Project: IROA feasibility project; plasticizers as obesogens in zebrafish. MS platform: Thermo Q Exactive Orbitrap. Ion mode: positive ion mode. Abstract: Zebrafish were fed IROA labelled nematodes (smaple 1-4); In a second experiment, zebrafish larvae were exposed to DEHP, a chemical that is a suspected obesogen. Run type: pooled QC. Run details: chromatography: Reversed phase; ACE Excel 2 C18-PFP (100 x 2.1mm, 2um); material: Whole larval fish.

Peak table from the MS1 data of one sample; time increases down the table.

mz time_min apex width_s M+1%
271.119 0.66 5.9e4 1 -
117.065 0.66 5.8e4 4 -
198.082 0.66 5.4e4 1 -
236.080 0.66 4.2e4 1 -
219.105 0.66 3.4e4 1 -
275.028 0.66 3.2e4 1 -
118.066 0.67 3.2e5 4 -
235.091 0.67 2.0e5 2 -
253.047 0.67 1.9e5 2 -
192.083 0.67 1.1e5 1 -
222.093 0.67 5.9e4 1 -
303.151 0.67 5.3e4 1 -
246.037 0.67 4.4e4 2 -
208.056 0.67 4.4e4 1 -
251.063 0.67 4.2e4 2 -
302.109 0.67 3.8e4 1 -
238.068 0.67 3.8e4 1 -
128.035 0.67 3.7e4 2 -
191.082 0.67 3.7e4 1 -
116.999 0.67 3.2e4 1 -
253.148 0.67 2.3e5 2 10
208.083 0.67 2.3e5 2 -
203.109 0.67 1.4e5 1 -
245.130 0.67 1.1e5 1 -
395.189 0.67 8.9e4 1 -
198.125 0.67 8.4e4 1 -
148.998 0.67 8.3e4 1 -
261.103 0.67 6.9e4 1 -
186.134 0.67 6.1e4 1 -
104.030 0.67 4.3e4 1 -
228.082 0.67 4.1e4 2 -
110.071 0.67 2.9e5 5 -
234.143 0.67 2.0e5 1 -
86.065 0.67 1.9e5 1 -
206.082 0.67 1.3e5 1 -
104.992 0.67 1.3e5 2 -
211.127 0.67 1.1e5 2 -
140.020 0.67 9.5e4 1 -
287.032 0.67 9.5e4 1 -
151.052 0.67 8.6e4 1 -
133.544 0.67 8.2e4 1 -
157.074 0.67 8.0e4 2 -
82.048 0.67 6.3e4 2 -
183.988 0.67 5.7e4 2 -
143.051 0.67 5.5e4 2 -
180.126 0.67 5.5e4 1 -
191.110 0.67 5.5e4 1 -
252.154 0.67 5.1e4 1 -
79.520 0.67 4.3e4 2 -
123.094 0.67 3.7e4 4 -
142.962 0.67 3.6e4 1 -
153.027 0.67 3.3e4 2 -
271.059 0.68 2.9e5 2 -
163.063 0.68 2.7e5 1 10
166.017 0.68 2.1e5 2 -
176.116 0.68 1.4e5 2 -
378.212 0.68 1.2e5 2 -
310.195 0.68 1.0e5 1 -
150.536 0.68 8.7e4 1 -
121.012 0.68 8.3e4 1 -
257.071 0.68 7.5e4 2 -
152.057 0.68 7.2e4 1 -
111.039 0.68 5.8e4 1 -
70.065 0.68 4.0e4 2 -
286.024 0.68 3.8e4 1 -
220.130 0.68 3.5e4 2 -
151.983 0.68 3.4e4 2 -
262.140 0.68 3.2e4 1 -
169.097 0.68 3.3e5 2 -
133.077 0.68 2.4e5 2 8
151.087 0.68 1.4e5 2 -
203.129 0.68 1.2e5 2 -
131.064 0.68 1.2e5 2 -
251.075 0.68 1.0e5 1 -
85.059 0.68 9.0e4 2 -
138.038 0.68 7.6e4 1 -
235.101 0.68 6.9e4 1 -
104.075 0.68 6.8e4 2 -
289.070 0.68 5.0e4 2 -
150.040 0.68 4.6e4 1 -
277.003 0.68 4.3e4 1 -
159.991 0.68 4.0e4 2 -
131.029 0.68 4.0e4 1 -
373.208 0.68 3.9e4 1 -
198.001 0.68 3.6e4 2 -
90.027 0.68 3.5e4 1 -
89.053 0.68 3.4e4 2 -
197.100 0.69 1.7e5 2 -
245.055 0.69 1.2e5 2 -
113.054 0.69 1.2e5 2 -
190.002 0.69 1.1e5 2 -
115.063 0.69 9.8e4 2 -
186.102 0.69 9.1e4 2 -
263.012 0.69 8.5e4 2 -
154.011 0.69 8.0e4 1 -
80.948 0.69 5.0e4 4 -
146.061 0.69 4.0e4 1 -
88.039 0.69 2.3e5 4 -
233.122 0.69 1.3e5 2 -
121.072 0.69 3.7e4 2 -
148.004 0.70 1.9e5 2 -
116.034 0.70 3.2e5 3 6
156.026 0.70 2.8e5 3 4
74.023 0.70 8.0e4 4 -
217.997 0.70 6.4e4 3 -
189.959 0.70 3.8e4 3 -
192.074 0.70 2.0e5 3 9
171.089 0.70 2.0e5 3 -
249.094 0.70 1.6e5 2 12
403.093 0.70 5.1e4 2 -
81.044 0.70 4.5e4 3 -
342.005 0.70 4.0e4 2 -
350.029 0.71 6.5e4 2 -
174.007 0.71 6.4e4 2 -
252.969 0.71 9.7e4 2 -
256.985 0.71 6.6e4 2 -
311.065 0.71 5.5e4 3 -
112.036 0.71 5.3e4 2 -
306.040 0.71 4.7e4 2 -
312.979 0.71 4.5e4 3 -
322.034 0.71 3.6e4 3 -
254.965 0.71 3.3e4 2 -
216.992 0.72 1.2e5 3 -
254.044 0.72 7.6e4 2 -
330.990 0.72 5.6e4 3 -
284.979 0.72 5.3e4 2 -
123.044 0.72 4.0e4 69 -
142.047 0.72 1.8e5 2 -
106.086 0.72 1.3e5 2 -
115.957 0.72 8.9e4 3 -
207.007 0.72 6.9e4 2 -
222.052 0.72 6.4e4 2 -
132.984 0.72 5.6e4 3 -
168.961 0.72 5.4e4 3 -
336.049 0.72 4.4e4 2 -
151.937 0.72 4.3e4 4 -
304.024 0.72 3.8e4 3 -
74.060 0.73 2.7e5 3 7
269.018 0.73 2.0e5 3 -
154.047 0.73 1.9e5 2 -
191.013 0.73 1.4e5 2 -
163.018 0.73 1.0e5 3 -
244.986 0.73 9.5e4 2 -
204.017 0.73 7.9e4 2 -
364.960 0.73 6.8e4 2 -
180.077 0.73 6.1e4 4 -
216.017 0.73 5.3e4 2 -
287.028 0.73 4.4e4 2 -
240.018 0.73 3.8e4 2 -
119.081 0.73 1.8e5 3 -
152.082 0.73 1.5e5 4 11
149.940 0.73 1.3e5 4 -
86.060 0.73 9.1e4 2 -
346.950 0.73 8.6e4 2 -
133.927 0.73 6.9e4 4 -
198.981 0.73 4.1e4 2 -
242.982 0.73 5.4e4 2 -
291.951 0.73 3.5e4 2 -
229.061 0.74 8.7e4 1 19
96.068 0.74 7.4e4 5 -
158.052 0.74 6.6e4 2 -
119.045 0.74 5.6e4 3 -
220.056 0.74 4.8e4 2 -
149.057 0.74 3.8e4 2 -
170.042 0.74 1.6e5 2 -
84.044 0.74 1.1e5 3 -
109.076 0.74 8.3e4 3 -
234.108 0.74 5.9e4 2 -
118.984 0.74 5.5e4 12 -
127.966 0.74 4.6e4 34 -
160.555 0.74 4.5e4 2 -
95.060 0.74 3.3e4 6 -
153.066 0.74 3.2e4 3 -
98.512 0.75 2.0e5 16 -
149.047 0.75 1.4e5 2 -
127.080 0.75 1.1e5 2 -
194.092 0.75 1.1e5 2 -
186.956 0.75 8.5e4 64 -
81.014 0.75 4.8e4 2 -
168.541 0.75 4.2e4 2 -
168.113 0.75 2.3e5 2 7
171.992 0.75 1.7e5 65 -
112.555 0.75 1.5e5 2 -
224.103 0.75 1.1e5 2 -
127.989 0.75 7.7e4 23 -
200.996 0.75 4.4e4 20 -
114.971 0.75 3.7e4 64 -
142.976 0.75 3.3e4 2 -
144.992 0.75 1.0e5 63 -
88.521 0.75 5.6e4 64 -
156.966 0.75 4.6e4 64 -
97.968 0.75 3.8e4 64 -
130.966 0.76 2.3e5 65 -
150.112 0.76 7.9e4 2 -
133.097 0.76 4.4e4 3 -
113.071 0.76 1.2e5 2 -
125.539 0.76 1.1e5 3 -
116.534 0.76 5.4e4 2 -
260.054 0.76 5.4e4 2 -
70.065 0.76 4.8e4 3 -
114.055 0.76 4.7e4 9 -
128.042 0.76 4.5e4 1 -
115.086 0.76 4.1e4 3 -
177.100 0.77 6.7e4 2 -
137.047 0.77 6.1e4 2 -
164.109 0.77 4.3e4 2 -
82.026 0.77 1.6e5 64 -
104.528 0.77 9.2e4 2 -
118.061 0.77 5.6e4 3 -
192.979 0.77 4.2e4 2 -
115.036 0.77 1.2e5 2 -
95.523 0.77 8.6e4 3 -
177.007 0.77 8.4e4 2 -
93.055 0.77 4.2e4 2 -
167.074 0.78 8.3e4 2 -
164.128 0.78 5.9e4 2 -
102.535 0.78 5.2e4 58 -
90.092 0.78 4.4e4 2 -
126.052 0.79 2.4e5 2 5
105.068 0.80 4.9e4 2 -
99.055 0.81 1.1e5 65 -
119.001 0.81 6.5e4 63 -
91.524 0.81 5.9e4 64 -
223.987 0.81 5.5e4 65 -
157.973 0.82 8.9e4 64 -
92.522 0.82 1.9e5 11 -
79.520 0.82 8.8e4 7 -
115.087 0.82 8.0e4 2 -
137.068 0.82 5.0e4 2 -
104.107 0.83 8.3e4 3 -
90.550 0.83 3.8e4 6 -
138.052 0.84 3.0e5 2 5
70.065 0.84 2.3e5 2 6
82.537 0.84 1.7e5 10 -
79.520 0.84 9.6e4 5 -
117.068 0.84 6.6e4 3 -
113.964 0.85 2.0e5 64 -
365.105 0.85 7.8e4 2 17
200.043 0.85 4.3e4 3 -
127.039 0.85 3.6e4 3 -
211.551 0.86 3.6e4 2 -
85.028 0.86 3.5e4 6 -
156.042 0.86 2.4e5 7 7
199.987 0.86 4.6e4 64 -
90.976 0.87 8.2e4 9 -
173.051 0.88 2.0e5 2 -
274.157 0.88 1.0e5 2 5
129.979 0.88 5.5e4 68 -
100.932 0.88 3.6e4 64 -
252.175 0.88 1.6e5 2 11
139.067 0.88 1.5e5 2 -
269.184 0.88 1.4e5 1 -
291.165 0.88 1.4e5 2 7
93.074 0.88 4.0e4 2 -
134.089 0.88 3.9e4 2 -
136.092 0.89 2.4e5 2 -
184.057 0.89 9.0e4 3 -
98.060 0.89 3.4e4 3 -
270.135 0.89 1.1e5 1 -
183.988 0.90 8.9e4 64 -
169.976 0.90 6.1e4 63 -
142.962 0.90 6.1e4 63 -
248.154 0.90 5.4e4 1 -
154.967 0.90 4.6e4 65 -
110.009 0.90 1.5e5 66 -
253.127 0.90 1.0e5 3 11
90.503 0.90 4.1e4 11 -
97.029 0.91 9.8e4 63 -
152.947 0.91 4.5e4 61 -
90.091 0.91 3.4e4 3 -
82.537 0.91 1.7e5 2 -
139.963 0.91 1.6e5 64 -
86.060 0.91 3.2e5 2 7
126.052 0.91 9.9e4 2 -
252.125 0.91 4.2e4 3 -
105.068 0.91 3.7e4 2 -
265.080 0.91 3.3e4 2 -
115.063 0.92 2.9e5 2 4
117.085 0.92 2.5e5 3 -
143.958 0.92 7.8e4 64 -
177.957 0.92 6.1e4 63 -
137.045 0.92 3.9e4 4 -
145.954 0.92 3.5e4 64 -
91.024 0.93 8.5e4 64 -
90.550 0.94 3.8e4 2 -
126.972 0.94 3.7e4 64 -
118.517 0.94 2.6e5 2 -
82.537 0.94 1.5e5 7 -
155.054 0.94 1.0e5 3 -
107.009 0.94 6.2e4 2 -
172.977 0.94 5.5e4 64 -
222.994 0.94 4.9e4 2 -
82.022 0.94 3.4e4 38 -
127.522 0.94 3.3e4 3 -
90.504 0.95 4.0e4 4 -
184.100 0.95 3.3e4 2 -
299.058 0.95 5.0e4 2 -
176.998 0.95 3.9e4 3 -
162.007 0.97 1.2e5 63 -
193.989 0.98 6.4e4 64 -
185.023 0.98 3.5e4 58 -
180.990 0.99 9.8e4 64 -
104.045 1.01 4.1e4 53 -
161.994 1.01 4.0e4 3 -
112.534 1.02 2.6e5 3 -
134.027 1.02 2.3e5 3 -
90.028 1.02 1.9e5 3 -
135.537 1.02 1.7e5 2 -
89.531 1.02 1.3e5 3 -
291.043 1.02 9.5e4 3 9
118.032 1.02 9.1e4 3 -
90.037 1.02 5.5e4 3 -
117.024 1.02 4.3e4 2 -
163.013 1.02 1.8e5 3 10
80.050 1.08 5.4e4 5 -
79.520 1.09 1.0e5 30 -
141.072 1.09 3.7e4 45 -
289.119 1.10 3.2e5 2 12
267.137 1.10 2.2e5 2 13
123.103 1.10 5.7e4 2 -
237.127 1.11 8.7e4 3 -
97.534 1.11 4.6e4 32 -
82.537 1.11 1.5e5 5 -
138.986 1.12 8.2e4 64 -
83.022 1.13 2.9e5 21 -
106.539 1.14 4.3e4 58 -
74.096 1.14 1.1e5 3 6
198.025 1.14 4.8e4 2 -
121.096 1.16 1.4e5 2 -
123.103 1.16 7.9e4 2 -
103.520 1.18 2.0e5 3 -
170.012 1.18 5.4e4 3 -
174.991 1.18 1.3e5 3 6
193.001 1.18 9.7e4 3 -
115.028 1.19 2.9e5 3 -
152.002 1.19 3.4e4 3 -
188.022 1.19 6.2e4 3 -
106.023 1.19 4.4e4 3 -
83.536 1.21 3.3e4 18 -
204.098 1.21 2.3e5 2 7
131.081 1.23 4.9e4 12 -
101.527 1.24 1.3e5 64 -
143.081 1.25 3.9e4 3 -
195.993 1.25 3.3e4 59 -
211.002 1.26 5.2e4 63 -
102.518 1.26 4.2e4 63 -
164.994 1.27 5.1e4 64 -
131.974 1.28 4.3e4 64 -
82.537 1.29 1.9e5 17 -
145.035 1.29 1.2e5 64 -
195.968 1.29 8.9e4 62 -
161.003 1.29 3.7e4 55 -
151.035 1.30 1.6e5 64 -
162.998 1.30 3.2e5 64 -
111.039 1.31 1.2e5 43 -
162.076 1.31 6.7e4 3 -
100.033 1.32 3.1e5 64 -
88.525 1.34 1.0e5 65 -
92.522 1.37 1.8e5 52 -
172.040 1.38 1.0e5 3 7
234.011 1.38 4.4e4 3 -
122.019 1.38 2.4e5 65 -
90.548 1.39 4.2e4 61 -
90.503 1.39 3.9e4 21 -
107.070 1.44 5.0e4 3 -
124.097 1.44 4.9e4 3 -
90.976 1.45 1.0e5 42 -
82.537 1.48 1.2e5 3 -
226.974 1.50 3.5e4 63 -
146.029 1.51 4.5e4 54 -
145.000 1.51 4.4e4 65 -
156.042 1.52 2.8e5 49 6
186.980 1.52 8.3e4 65 -
79.520 1.52 8.5e4 24 -
163.964 1.52 3.2e4 63 -
126.027 1.53 4.2e4 23 -
184.985 1.56 1.9e5 65 -
161.969 1.57 7.6e4 64 -
90.020 1.58 7.1e4 64 -
154.941 1.60 3.8e4 63 -
150.014 1.60 1.4e5 64 -
82.537 1.60 1.2e5 5 -
148.976 1.61 2.1e5 64 -
140.982 1.61 6.2e4 63 -
130.017 1.61 5.5e4 64 -
176.972 1.63 1.3e5 63 -
160.973 1.63 4.1e4 64 -
200.972 1.67 4.5e4 64 -
141.978 1.67 1.0e5 65 -
100.529 1.67 3.8e4 51 -
405.085 1.70 4.8e4 4 -
393.045 1.71 2.2e5 4 14
392.049 1.71 5.8e4 3 -
449.003 1.71 4.4e4 4 -
90.504 1.71 3.3e4 13 -
430.991 1.71 3.2e4 4 -
82.537 1.73 9.8e4 4 -
102.970 1.74 2.6e5 64 -
120.981 1.74 6.8e4 29 -
130.050 1.75 2.6e5 3 6
